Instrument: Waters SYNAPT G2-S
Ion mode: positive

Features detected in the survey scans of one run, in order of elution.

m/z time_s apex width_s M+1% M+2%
546.279 484 6.4e3 72 - -
423.326 484 4.7e3 21 - -
165.048 484 4.6e3 35 - -
133.064 484 4.6e3 29 - -
397.308 484 3.5e3 63 - -
107.086 484 3.4e3 17 - -
592.261 484 2.9e3 59 41 -
399.326 484 2.8e3 33 - -
603.289 489 3.8e3 84 - -
584.325 489 3.6e3 68 - -
500.274 493 1.8e5 17 - -
359.256 493 1.3e5 12 - -
565.307 493 7.1e4 17 - -
184.073 493 7.1e4 17 - -
570.279 493 1.2e4 50 43 11
345.166 493 1.1e4 21 - -
343.223 493 8.7e3 17 - -
526.313 493 4.3e3 73 - -
540.302 497 3.2e4 25 - -
285.220 497 1.2e4 16 - -
211.147 497 2.9e3 12 - -
547.282 497 2.6e3 54 - -
466.280 497 2.3e3 51 - -
643.281 502 1.9e4 50 31 21
623.313 502 1.3e4 47 34 9
583.320 502 1.1e4 68 - -
341.304 502 8.0e3 73 22 -
317.210 502 5.8e3 17 - -
522.283 502 5.6e3 68 - -
506.321 502 4.7e3 17 - -
387.248 502 4.4e3 16 - -
621.299 502 4.1e3 81 28 -
299.200 502 3.8e3 35 - -
490.344 502 3.5e3 21 - -
279.093 502 2.6e3 106 - -
359.239 505 4.2e4 17 - -
457.230 505 6.4e3 12 - -
327.307 505 3.2e3 18 - -
140.068 505 2.6e3 98 - -
533.280 505 2.5e3 26 - -
